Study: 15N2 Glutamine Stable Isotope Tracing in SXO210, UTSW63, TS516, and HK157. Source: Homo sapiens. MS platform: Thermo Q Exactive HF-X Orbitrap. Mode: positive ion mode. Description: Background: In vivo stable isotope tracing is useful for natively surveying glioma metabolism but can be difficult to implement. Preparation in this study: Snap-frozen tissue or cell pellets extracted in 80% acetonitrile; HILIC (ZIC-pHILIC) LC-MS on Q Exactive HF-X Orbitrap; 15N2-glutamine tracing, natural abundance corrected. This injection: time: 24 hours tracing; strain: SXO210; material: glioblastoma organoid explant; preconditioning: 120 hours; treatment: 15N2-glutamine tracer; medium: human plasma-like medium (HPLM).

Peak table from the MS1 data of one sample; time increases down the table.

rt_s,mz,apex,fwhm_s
66,198.185,1.5e6,7
66,121.064,1.5e6,5
66,924.797,1.4e6,3
66,105.070,1.3e6,6
66,227.127,1.2e6,5
66,114.091,1.2e6,5
66,458.346,1.2e6,8
66,97.065,1.2e6,3
66,926.814,1.2e6,7
66,115.075,1.1e6,3
66,191.142,1.1e6,5
66,273.169,1.0e6,8
66,313.142,1.0e6,7
66,876.797,9.5e5,7
66,129.054,9.2e5,5
66,463.330,9.2e5,6
66,73.065,8.5e5,10
66,135.116,8.4e5,5
66,512.414,7.7e5,14
66,434.779,7.5e5,16
66,280.174,7.5e5,5
66,436.307,5.5e5,7
66,482.404,5.2e5,12
66,447.346,5.1e5,6
67,263.148,1.2e6,7
67,427.304,1.2e6,8
67,352.320,1.1e6,7
67,491.372,1.1e6,10
67,256.226,1.1e6,7
67,272.257,1.1e6,6
67,123.080,1.0e6,11
67,384.771,1.0e6,9
67,208.169,1.0e6,7
67,556.440,9.8e5,9
67,752.516,9.6e5,12
67,261.132,9.3e5,8
67,133.064,9.2e5,6
67,854.580,8.6e5,8
67,280.262,8.6e5,5
67,429.189,8.2e5,7
67,250.177,8.0e5,10
67,271.153,8.0e5,10
67,645.464,7.9e5,11
67,526.430,7.4e5,11
67,468.388,6.2e5,8
67,316.211,5.7e5,8
67,449.285,5.3e5,8
67,175.148,4.8e5,9
67,509.286,4.4e5,7
68,535.398,1.4e6,9
68,271.187,1.4e6,11
68,158.153,1.4e6,8
68,122.081,1.4e6,9
68,513.386,1.2e6,11
68,383.278,1.2e6,9
68,461.361,1.2e6,8
68,810.554,1.2e6,11
68,623.451,1.1e6,8
68,458.320,8.9e5,6
68,860.665,8.6e5,10
68,480.333,8.1e5,8
68,570.455,7.8e5,8
68,86.950,7.3e5,10
68,728.586,6.5e5,6
68,600.466,6.4e5,5
68,123.116,6.0e5,6
68,857.585,5.9e5,11
68,592.403,5.5e5,11
69,601.437,1.5e6,8
69,708.487,1.5e6,8
69,460.325,1.5e6,9
69,211.168,1.1e6,16
69,816.639,1.0e6,14
69,471.330,8.4e5,8
69,609.522,8.2e5,9
69,254.210,7.9e5,11
69,684.559,7.3e5,8
69,864.645,5.3e5,10
69,856.582,4.7e5,14
70,483.375,1.5e6,10
70,316.320,1.1e6,17
70,504.350,1.1e6,9
70,193.158,9.5e5,11
70,799.542,9.3e5,23
70,217.161,8.6e5,9
70,667.477,8.5e5,16
70,747.531,8.2e5,9
70,416.299,8.0e5,14
70,414.320,6.5e5,15
72,790.572,1.3e6,15
72,703.505,1.2e6,9
72,250.208,1.1e6,10
72,824.612,1.0e6,10
72,858.598,8.4e5,10
72,760.973,7.0e5,6
72,764.556,6.5e5,16
72,862.630,5.8e5,7
72,740.555,5.3e5,19
72,823.602,4.6e5,11
72,458.822,4.4e5,9
73,548.378,8.9e5,12
73,87.622,8.1e5,16
73,87.174,7.2e5,16
73,762.543,6.1e5,19
73,720.587,5.9e5,19
73,87.398,5.9e5,8
73,643.378,5.6e5,10
73,469.862,3.8e5,7
73,224.185,3.8e5,10
73,77.856,3.7e5,15
74,718.572,1.6e6,20
74,705.523,1.2e6,8
74,804.587,8.2e5,16
74,87.175,4.4e5,10
74,190.397,3.5e5,17
75,207.158,1.4e6,8
75,392.291,1.0e6,18
75,820.522,1.0e6,10
75,772.523,9.2e5,15
75,760.199,9.1e5,19
75,860.613,8.1e5,12
75,251.185,7.9e5,10
75,190.146,7.9e5,18
75,484.280,7.2e5,18
75,743.539,6.6e5,10
75,848.554,6.3e5,8
75,822.598,5.5e5,20
75,416.226,3.7e5,19
76,755.539,1.6e6,11
76,824.649,1.5e6,15
76,90.065,1.4e6,11
76,84.284,1.3e6,14
76,728.556,1.1e6,18
76,190.143,9.8e5,19
76,87.398,8.4e5,11
76,791.539,8.1e5,14
76,728.520,7.8e5,17
76,81.393,7.1e5,14
76,87.062,6.5e5,12
76,743.575,6.3e5,14
76,90.176,6.0e5,10
76,356.351,5.9e5,18
76,712.524,5.8e5,15
76,761.639,5.2e5,14
76,190.394,5.1e5,15
76,763.543,4.3e5,8
76,87.510,3.1e5,11
77,760.647,7.6e5,15
77,200.164,6.4e5,22
77,124.999,5.7e5,46
77,758.607,5.6e5,9
77,83.616,3.9e5,16
77,77.799,3.5e5,15
78,611.537,1.6e6,25
78,225.193,1.3e6,16
78,760.636,1.2e6,20
78,742.572,8.0e5,12
78,727.544,8.0e5,12
78,426.429,6.0e5,12
78,419.268,3.8e5,16
78,242.174,3.8e5,10
78,84.395,3.3e5,9
78,636.494,3.0e5,15
80,790.535,1.3e6,20
80,678.505,7.6e5,15
80,423.273,4.4e5,14
80,467.300,3.0e5,23
81,585.372,1.5e6,18
81,739.543,1.2e6,18
81,742.536,1.2e6,17
81,719.539,1.1e6,11
81,652.409,7.3e5,14
81,445.287,6.1e5,20
81,489.313,6.0e5,11
81,702.540,5.6e5,18
81,204.149,4.4e5,14
81,221.084,2.7e5,10
81,337.273,2.4e5,6
82,81.617,8.2e5,15
82,730.573,6.2e5,15
82,613.553,4.8e5,16
82,786.638,3.4e5,5
83,726.541,1.1e6,24
83,608.383,9.6e5,16
83,635.538,4.8e5,15
83,314.340,3.1e5,14
83,388.340,2.4e5,14
84,293.190,1.3e6,12
84,679.435,1.2e6,25
84,783.607,8.1e5,20
84,362.758,7.0e5,12
84,193.143,6.7e5,8
84,612.541,6.1e5,20
84,521.334,6.0e5,17
84,398.398,5.2e5,22
84,806.602,4.1e5,11
84,459.278,3.7e5,14
84,547.401,3.3e5,7
85,172.132,8.8e5,9
85,401.261,7.6e5,10
